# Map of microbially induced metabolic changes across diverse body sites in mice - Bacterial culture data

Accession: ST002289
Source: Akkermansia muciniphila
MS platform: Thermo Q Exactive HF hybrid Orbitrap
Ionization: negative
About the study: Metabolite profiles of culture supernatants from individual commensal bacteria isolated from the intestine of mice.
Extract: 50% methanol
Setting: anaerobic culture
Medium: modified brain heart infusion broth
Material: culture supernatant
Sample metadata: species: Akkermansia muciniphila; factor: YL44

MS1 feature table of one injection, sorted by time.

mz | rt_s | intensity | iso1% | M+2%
215.952 | 105 | 1.3e4 | - | -
117.878 | 105 | 1.3e4 | - | -
148.952 | 106 | 7.5e4 | - | -
338.123 | 106 | 1.3e4 | - | -
117.702 | 106 | 1.2e4 | - | -
274.999 | 106 | 1.2e4 | - | -
154.943 | 107 | 1.7e4 | - | -
116.687 | 107 | 2.2e4 | - | -
117.352 | 107 | 2.0e4 | - | -
116.713 | 107 | 1.5e4 | - | -
116.169 | 107 | 1.4e4 | - | -
117.030 | 108 | 6.7e4 | - | -
198.933 | 108 | 4.6e4 | - | -
120.026 | 108 | 2.4e4 | - | -
274.004 | 108 | 1.3e4 | - | -
117.718 | 108 | 1.2e4 | - | -
116.514 | 108 | 1.3e4 | - | -
116.713 | 109 | 2.3e4 | - | -
116.681 | 110 | 3.5e4 | - | -
117.358 | 110 | 3.2e4 | - | -
117.998 | 110 | 2.4e4 | - | -
124.954 | 110 | 1.7e4 | - | -
136.974 | 110 | 1.7e4 | - | -
120.996 | 110 | 1.6e4 | - | -
229.936 | 110 | 1.3e4 | - | -
528.251 | 110 | 1.3e4 | - | -
118.004 | 110 | 1.2e4 | - | -
136.862 | 110 | 1.2e4 | - | -
99.925 | 110 | 1.1e5 | - | -
217.003 | 110 | 2.3e4 | - | -
117.702 | 110 | 1.6e4 | - | -
296.966 | 111 | 6.1e4 | - | -
116.681 | 111 | 3.0e4 | - | -
227.012 | 111 | 1.8e4 | - | -
356.951 | 111 | 1.4e4 | - | -
74.032 | 111 | 1.1e5 | - | -
298.941 | 111 | 9.2e4 | - | -
235.045 | 111 | 5.7e4 | - | -
317.967 | 111 | 4.7e4 | - | -
73.018 | 111 | 3.3e4 | - | -
166.053 | 111 | 3.0e4 | - | -
216.884 | 111 | 2.5e4 | - | -
117.527 | 111 | 1.8e4 | - | -
412.052 | 111 | 1.4e4 | - | -
98.990 | 111 | 1.2e4 | - | -
413.008 | 111 | 1.2e4 | - | -
325.182 | 111 | 1.2e4 | - | -
316.737 | 112 | 1.2e5 | - | -
199.941 | 112 | 1.1e5 | - | -
117.043 | 112 | 7.0e4 | - | -
298.964 | 112 | 3.1e4 | - | -
116.514 | 112 | 1.6e4 | - | -
144.029 | 112 | 1.6e4 | - | -
117.010 | 113 | 9.4e4 | - | -
226.071 | 113 | 3.7e4 | - | -
137.966 | 113 | 3.1e4 | - | -
120.026 | 113 | 2.7e4 | - | -
116.687 | 113 | 1.7e4 | - | -
116.995 | 113 | 1.1e5 | - | -
226.801 | 113 | 1.4e4 | - | -
99.925 | 114 | 1.1e5 | 6 | -
117.027 | 114 | 9.8e4 | - | -
117.010 | 114 | 8.0e4 | - | -
117.029 | 114 | 7.5e4 | - | -
117.011 | 114 | 7.1e4 | - | -
116.713 | 114 | 2.2e4 | - | -
397.034 | 114 | 2.1e4 | - | -
136.862 | 114 | 1.4e4 | - | -
238.925 | 114 | 1.4e4 | - | -
178.940 | 114 | 1.2e4 | - | -
273.000 | 114 | 1.2e5 | - | -
117.008 | 114 | 6.6e4 | - | -
288.964 | 114 | 4.0e4 | - | -
155.939 | 114 | 3.3e4 | - | -
257.946 | 114 | 2.8e4 | - | -
116.681 | 114 | 2.5e4 | - | -
100.952 | 114 | 2.4e4 | - | -
216.885 | 114 | 2.1e4 | - | -
333.962 | 114 | 2.1e4 | - | -
159.085 | 114 | 1.3e4 | - | -
118.004 | 114 | 1.3e4 | - | -
116.921 | 115 | 7.7e4 | - | -
100.914 | 115 | 3.5e4 | - | -
235.917 | 116 | 8.5e4 | 10 | 34
215.936 | 116 | 2.1e4 | - | -
117.928 | 116 | 1.5e4 | - | -
528.252 | 116 | 1.5e4 | - | -
232.938 | 116 | 1.3e4 | - | -
200.941 | 116 | 1.3e4 | - | -
316.868 | 116 | 1.2e4 | 27 | -
85.999 | 116 | 3.0e4 | - | -
117.918 | 117 | 2.9e4 | - | -
117.027 | 118 | 4.5e4 | - | -
527.248 | 118 | 3.8e4 | - | -
84.009 | 118 | 2.9e4 | - | -
136.862 | 118 | 2.4e4 | - | -
279.008 | 118 | 1.8e4 | - | -
112.985 | 118 | 5.9e4 | - | -
100.914 | 118 | 3.1e4 | - | -
277.975 | 118 | 1.3e4 | - | -
115.897 | 118 | 1.3e4 | - | -
169.833 | 119 | 6.9e4 | - | -
284.930 | 119 | 3.5e4 | 13 | -
83.025 | 119 | 3.4e4 | - | -
171.831 | 119 | 2.9e4 | - | -
169.834 | 119 | 2.4e4 | - | -
281.853 | 119 | 1.9e4 | - | -
236.917 | 119 | 1.2e4 | - | -
167.836 | 120 | 8.1e4 | - | -
279.856 | 120 | 5.7e4 | - | -
84.009 | 120 | 5.4e4 | - | -
277.859 | 120 | 5.1e4 | - | -
100.952 | 120 | 2.4e4 | - | -
171.830 | 120 | 2.2e4 | - | -
174.977 | 120 | 1.4e4 | - | -
146.927 | 120 | 1.5e4 | - | -
117.042 | 121 | 1.2e5 | - | -
144.066 | 122 | 4.5e4 | - | -
75.008 | 122 | 1.4e4 | - | -
116.995 | 122 | 8.6e4 | - | -
185.006 | 122 | 4.9e4 | - | -
179.053 | 122 | 1.5e4 | - | -
178.940 | 124 | 1.3e4 | - | -
100.926 | 124 | 1.2e4 | - | -
139.001 | 125 | 5.5e4 | - | -
234.819 | 125 | 4.8e4 | - | -
153.868 | 125 | 4.6e4 | - | -
83.025 | 125 | 4.0e4 | - | -
224.016 | 125 | 1.7e4 | - | -
236.816 | 125 | 1.3e4 | - | -
116.995 | 126 | 6.0e4 | - | -
155.865 | 126 | 2.7e4 | - | -
230.102 | 126 | 2.4e4 | - | -
84.009 | 128 | 1.2e5 | - | -
83.025 | 128 | 4.8e4 | - | -
226.119 | 129 | 5.4e4 | 11 | -
212.055 | 129 | 3.7e4 | 12 | -
227.103 | 129 | 2.7e4 | 12 | -
100.926 | 129 | 1.3e4 | - | -
146.927 | 130 | 1.6e4 | - | -
381.126 | 131 | 1.2e4 | - | -
192.066 | 131 | 3.0e4 | 15 | -
115.897 | 131 | 1.8e4 | - | -
190.050 | 133 | 2.5e4 | - | -
146.927 | 134 | 1.8e4 | - | -
188.092 | 135 | 7.3e4 | 6 | -
115.944 | 135 | 1.7e4 | - | -
357.165 | 135 | 1.5e4 | 23 | -
259.042 | 136 | 2.7e4 | 10 | -
119.010 | 136 | 1.4e4 | - | -
365.095 | 136 | 1.3e4 | 19 | -
101.024 | 137 | 3.4e4 | - | -
117.918 | 138 | 7.4e4 | - | -
345.129 | 138 | 3.5e4 | - | -
105.960 | 139 | 1.0e5 | - | -
451.181 | 139 | 6.9e4 | 23 | -
187.021 | 139 | 4.9e4 | - | -
325.012 | 139 | 3.5e4 | 10 | -
239.076 | 139 | 1.9e4 | - | -
204.050 | 139 | 1.6e4 | - | -
452.213 | 139 | 1.5e4 | - | -
310.103 | 139 | 1.3e4 | - | -
218.959 | 140 | 1.2e5 | 5 | 2
59.013 | 140 | 9.8e4 | - | -
467.212 | 140 | 6.7e4 | 22 | -
181.097 | 140 | 1.3e4 | - | -
115.897 | 140 | 1.7e4 | - | -
119.059 | 140 | 1.6e4 | - | -
146.927 | 140 | 1.4e4 | - | -
119.010 | 140 | 1.4e4 | - | -
261.058 | 140 | 1.4e4 | - | -
171.040 | 140 | 1.3e4 | - | -
293.074 | 141 | 2.9e4 | - | -
201.956 | 141 | 2.3e4 | - | -
141.019 | 141 | 2.0e4 | - | -
100.914 | 141 | 2.0e4 | - | -
226.084 | 141 | 1.5e4 | - | -
367.110 | 141 | 1.5e4 | - | -
489.194 | 141 | 1.5e4 | 26 | -
341.043 | 141 | 1.4e4 | - | -
473.163 | 141 | 1.3e4 | 28 | -
361.160 | 142 | 2.4e4 | - | -
259.074 | 142 | 2.3e4 | 10 | -
483.244 | 142 | 2.0e4 | 21 | -
326.134 | 143 | 1.5e4 | 22 | -
100.926 | 145 | 1.4e4 | - | -
200.858 | 149 | 8.7e4 | - | -
432.175 | 149 | 2.4e4 | 22 | -
201.858 | 149 | 2.0e4 | - | -
366.922 | 149 | 1.6e4 | - | -
448.207 | 149 | 1.6e4 | - | -
343.149 | 150 | 6.5e4 | 16 | -
326.123 | 150 | 2.8e4 | 18 | -
206.136 | 150 | 1.3e4 | - | -
206.027 | 152 | 1.3e4 | - | -
413.170 | 153 | 5.4e4 | 23 | -
368.919 | 153 | 1.6e4 | - | -
373.993 | 153 | 1.5e4 | 19 | -
346.089 | 153 | 1.2e4 | 19 | -
306.006 | 153 | 4.8e4 | 11 | -
164.071 | 153 | 3.5e4 | - | -
435.152 | 153 | 1.5e4 | 33 | -
146.927 | 153 | 1.4e4 | - | -
291.097 | 154 | 6.6e4 | 14 | -
274.068 | 154 | 3.5e4 | 11 | -
313.079 | 154 | 2.1e4 | 18 | -
96.960 | 154 | 1.2e4 | - | -
115.897 | 155 | 1.6e4 | - | -
202.107 | 156 | 5.1e4 | - | -
419.124 | 156 | 1.3e4 | - | -
434.191 | 156 | 1.2e4 | 17 | -
105.989 | 156 | 1.0e5 | - | -
397.142 | 156 | 5.6e4 | 19 | 6
146.927 | 157 | 1.5e4 | - | -
142.050 | 159 | 3.0e4 | - | -
229.975 | 159 | 1.2e4 | - | -
192.066 | 159 | 8.9e4 | 10 | -
352.891 | 159 | 1.5e4 | - | -
88.040 | 160 | 8.3e4 | - | -
275.069 | 160 | 6.3e4 | - | -
289.978 | 161 | 5.3e4 | 6 | -
381.114 | 161 | 4.6e4 | 14 | 10
258.040 | 161 | 2.9e4 | - | -
191.053 | 161 | 1.8e4 | - | -
357.965 | 161 | 1.6e4 | 16 | -
148.043 | 162 | 2.2e4 | - | -
350.894 | 162 | 1.5e4 | - | -
308.952 | 163 | 1.2e4 | - | -
418.163 | 163 | 1.2e4 | 19 | -
117.055 | 165 | 3.6e4 | - | -
146.927 | 165 | 1.6e4 | - | -
281.086 | 165 | 5.1e4 | 9 | -
190.017 | 165 | 3.8e4 | - | -
297.051 | 165 | 1.9e4 | - | -
100.914 | 165 | 1.6e4 | - | -
229.118 | 165 | 1.4e4 | 14 | -
112.040 | 165 | 1.2e4 | - | -
260.103 | 166 | 1.6e4 | - | -
267.071 | 169 | 1.3e4 | - | -
157.871 | 170 | 1.3e4 | - | -
312.835 | 171 | 6.7e4 | 21 | 6
155.865 | 171 | 2.5e4 | - | -
328.808 | 171 | 1.8e4 | - | -
197.056 | 172 | 1.0e5 | - | -
224.802 | 172 | 4.5e4 | - | -
221.949 | 172 | 2.2e4 | - | -
146.927 | 172 | 1.5e4 | - | -
176.038 | 172 | 6.3e4 | - | -
226.801 | 172 | 1.5e4 | - | -
184.043 | 172 | 1.4e4 | - | -
155.873 | 173 | 3.4e4 | - | -
153.868 | 174 | 3.9e4 | - | -
161.045 | 174 | 3.7e4 | 7 | -
244.027 | 175 | 2.0e4 | - | -
313.048 | 175 | 1.8e4 | 19 | -
190.011 | 175 | 1.3e4 | - | -
216.087 | 175 | 3.1e4 | - | -
198.022 | 175 | 2.8e4 | - | -
115.897 | 178 | 1.4e4 | - | -
202.907 | 178 | 2.3e4 | - | -
295.128 | 178 | 1.4e4 | - | -
83.025 | 179 | 6.2e4 | - | -
57.975 | 182 | 1.8e4 | - | -
146.927 | 182 | 1.4e4 | - | -
90.009 | 183 | 3.8e4 | - | -
247.808 | 183 | 1.3e4 | - | -
188.055 | 184 | 5.6e4 | - | -
244.075 | 184 | 4.9e4 | 10 | -
182.045 | 184 | 1.6e4 | - | -
212.936 | 185 | 1.3e4 | - | -
85.999 | 187 | 1.5e4 | - | -
251.947 | 187 | 2.1e4 | - | -
100.914 | 188 | 1.6e4 | - | -
471.171 | 191 | 3.2e4 | 25 | -
138.019 | 191 | 2.7e4 | - | -
160.061 | 191 | 1.9e4 | - | -
342.986 | 191 | 1.3e4 | - | -
295.090 | 192 | 3.4e4 | 14 | -
100.925 | 192 | 2.9e4 | - | -
334.100 | 192 | 2.8e4 | 13 | -
144.066 | 192 | 1.4e4 | - | -
184.934 | 193 | 6.1e4 | - | -
312.119 | 193 | 4.4e4 | 16 | -
169.025 | 193 | 3.5e4 | - | -
188.092 | 193 | 3.1e4 | - | -
139.001 | 193 | 2.5e4 | - | -
137.891 | 193 | 2.2e4 | - | -
191.006 | 193 | 1.8e4 | - | -
183.113 | 193 | 1.3e4 | - | -
84.990 | 194 | 8.8e4 | - | -
124.001 | 194 | 5.9e4 | - | -
100.926 | 194 | 2.9e4 | - | -
181.939 | 194 | 2.6e4 | - | -
287.087 | 194 | 1.8e4 | - | -
100.914 | 194 | 1.6e4 | - | -
137.024 | 194 | 1.5e4 | - | -
151.996 | 194 | 1.4e4 | - | -
270.058 | 194 | 1.3e4 | - | -
301.996 | 194 | 1.3e4 | - | -
309.069 | 194 | 1.2e4 | - | -
111.019 | 194 | 1.1e5 | 3 | -
165.055 | 194 | 4.3e4 | 10 | -
59.013 | 194 | 3.5e4 | - | -
446.139 | 194 | 1.6e4 | - | -
136.051 | 194 | 1.4e4 | - | -
74.962 | 194 | 1.3e4 | - | -
139.944 | 195 | 9.9e4 | - | -
110.035 | 195 | 4.5e4 | - | -
311.048 | 195 | 2.3e4 | - | -
333.092 | 196 | 2.2e4 | - | -
361.087 | 196 | 2.1e4 | - | -
295.734 | 196 | 2.0e4 | - | -
144.891 | 196 | 1.8e4 | - | -
128.928 | 196 | 1.6e4 | - | -
312.835 | 196 | 9.7e4 | 25 | 5
244.847 | 196 | 8.1e4 | - | -
201.858 | 196 | 5.4e4 | - | -
214.107 | 196 | 4.6e4 | 11 | -
100.914 | 196 | 4.0e4 | - | -
236.816 | 196 | 3.3e4 | - | -
235.819 | 196 | 2.9e4 | - | -
246.846 | 196 | 2.6e4 | - | -
297.732 | 196 | 2.6e4 | - | -
198.863 | 196 | 2.5e4 | - | -
251.920 | 196 | 2.3e4 | - | -
182.988 | 196 | 2.1e4 | - | -
245.847 | 196 | 1.6e4 | - | -
363.103 | 196 | 1.5e4 | - | -
202.856 | 196 | 1.4e4 | - | -
280.079 | 196 | 1.3e4 | - | -
299.729 | 196 | 1.2e4 | - | -
173.925 | 197 | 4.0e4 | - | -
73.029 | 197 | 3.9e4 | - | -
102.937 | 197 | 2.9e4 | - | -
155.865 | 197 | 1.6e4 | - | -
129.936 | 197 | 1.4e4 | - | -
146.927 | 198 | 2.6e4 | - | -
194.905 | 198 | 2.4e4 | - | -
68.014 | 199 | 1.1e5 | - | -
100.952 | 199 | 4.2e4 | 10 | -
145.926 | 199 | 2.6e4 | - | -
115.943 | 199 | 2.5e4 | - | -
115.897 | 199 | 2.2e4 | - | -
144.955 | 199 | 1.8e4 | - | -
144.890 | 199 | 1.5e4 | - | -
303.118 | 199 | 1.3e4 | - | -
309.108 | 199 | 3.5e4 | 18 | -
261.063 | 199 | 2.0e4 | - | -
185.006 | 199 | 1.5e4 | - | -
469.155 | 199 | 1.4e4 | - | -
455.140 | 199 | 1.2e4 | - | -
293.074 | 200 | 3.7e4 | - | -
310.103 | 200 | 2.4e4 | - | -
276.106 | 200 | 1.6e4 | - | -
230.102 | 201 | 3.5e4 | 12 | -
263.102 | 201 | 2.5e4 | 17 | -
182.006 | 201 | 2.5e4 | - | -
250.107 | 201 | 1.7e4 | - | -
451.181 | 201 | 1.3e4 | - | -
232.824 | 201 | 1.2e4 | - | -
279.058 | 201 | 3.1e4 | - | -
219.076 | 201 | 1.4e4 | - | -
437.166 | 201 | 1.2e4 | - | -
100.952 | 202 | 3.0e4 | - | -
100.915 | 202 | 2.3e4 | - | -
243.043 | 202 | 1.4e4 | - | -
318.069 | 202 | 1.3e4 | - | -
144.955 | 202 | 1.2e4 | - | -
118.004 | 204 | 1.3e5 | 4 | -
176.038 | 206 | 2.2e4 | - | -
325.139 | 206 | 1.2e4 | - | -
109.999 | 207 | 3.6e4 | - | -
244.849 | 207 | 2.5e4 | - | -
281.074 | 207 | 1.8e4 | - | -
250.071 | 207 | 1.7e4 | - | -
219.106 | 207 | 1.5e4 | - | -
198.807 | 207 | 1.3e4 | - | -
243.097 | 208 | 6.8e4 | 12 | -
226.829 | 208 | 6.5e4 | - | -
329.134 | 208 | 6.3e4 | - | -
212.055 | 208 | 4.3e4 | - | -
83.025 | 208 | 4.2e4 | - | -
121.981 | 208 | 3.2e4 | - | -
107.956 | 208 | 1.8e4 | - | -
209.066 | 208 | 1.2e4 | - | -
157.025 | 209 | 2.9e4 | - | -
289.742 | 209 | 1.3e4 | - | -
224.802 | 210 | 3.9e4 | - | -
158.045 | 210 | 2.0e4 | - | -
226.801 | 210 | 1.4e4 | - | -
146.927 | 210 | 1.7e4 | - | -
287.745 | 210 | 1.4e4 | - | -
249.807 | 210 | 1.4e4 | - | -
380.712 | 210 | 1.4e4 | - | -
266.063 | 211 | 3.7e4 | 14 | -
108.935 | 211 | 2.0e4 | - | -
216.087 | 211 | 1.9e4 | - | -
344.006 | 211 | 1.2e4 | - | -
103.040 | 213 | 8.2e4 | - | -
160.061 | 213 | 4.1e4 | - | -
